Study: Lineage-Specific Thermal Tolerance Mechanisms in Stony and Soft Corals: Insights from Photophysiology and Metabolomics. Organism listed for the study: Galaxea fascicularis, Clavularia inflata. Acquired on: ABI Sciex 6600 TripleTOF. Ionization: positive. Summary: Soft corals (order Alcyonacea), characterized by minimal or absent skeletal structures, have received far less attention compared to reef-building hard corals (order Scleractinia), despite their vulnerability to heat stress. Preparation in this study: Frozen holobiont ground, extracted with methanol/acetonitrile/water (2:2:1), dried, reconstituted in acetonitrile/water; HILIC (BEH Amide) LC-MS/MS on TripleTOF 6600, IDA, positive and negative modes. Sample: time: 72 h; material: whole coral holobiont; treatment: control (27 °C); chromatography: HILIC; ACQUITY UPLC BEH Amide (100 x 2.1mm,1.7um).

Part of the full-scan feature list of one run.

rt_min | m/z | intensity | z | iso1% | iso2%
3.12 | 348.287 | 1.6e6 | - | - | -
3.12 | 143.004 | 1.5e6 | - | - | -
3.12 | 442.353 | 1.5e6 | - | - | -
3.12 | 137.082 | 1.3e6 | - | - | -
3.12 | 252.904 | 1.1e6 | - | - | -
3.12 | 85.051 | 1.1e6 | - | - | -
3.12 | 250.907 | 1.1e6 | - | - | -
3.12 | 548.321 | 1.1e6 | - | - | -
3.13 | 275.074 | 2.3e6 | - | - | -
3.13 | 149.082 | 2.2e6 | - | - | -
3.13 | 127.073 | 1.2e6 | - | - | -
3.13 | 189.114 | 1.2e6 | - | - | -
3.13 | 177.114 | 1.2e6 | - | - | -
3.13 | 81.045 | 1.1e6 | - | - | -
3.13 | 159.017 | 1.1e6 | - | - | -
3.13 | 103.050 | 1.1e6 | - | - | -
3.14 | 576.354 | 8.0e6 | 1 | 43 | -
3.14 | 438.298 | 1.6e6 | - | - | -
3.14 | 99.067 | 1.3e6 | - | - | -
3.14 | 123.067 | 1.2e6 | - | - | -
3.15 | 538.424 | 6.4e6 | 1 | 30 | -
3.15 | 361.161 | 3.7e6 | - | - | -
3.15 | 365.303 | 3.5e6 | - | - | -
3.15 | 444.369 | 2.5e6 | - | - | -
3.15 | 450.199 | 2.4e6 | - | - | -
3.15 | 573.212 | 1.2e6 | - | - | -
3.15 | 440.338 | 1.1e6 | - | - | -
3.15 | 180.150 | 1.1e6 | - | - | -
3.16 | 321.167 | 1.1e7 | - | - | -
3.16 | 610.432 | 8.9e6 | 1 | 34 | 9
3.16 | 316.248 | 6.3e6 | - | - | -
3.16 | 430.353 | 2.0e6 | 1 | 25 | -
3.16 | 123.040 | 1.9e6 | - | - | -
3.16 | 329.291 | 1.7e6 | - | - | -
3.16 | 482.346 | 1.4e6 | - | - | -
3.16 | 438.321 | 1.3e6 | - | - | -
3.17 | 480.331 | 2.6e6 | 1 | 35 | -
3.17 | 301.042 | 2.0e6 | - | - | -
3.17 | 462.342 | 1.9e6 | - | - | -
3.17 | 186.077 | 1.4e6 | - | - | -
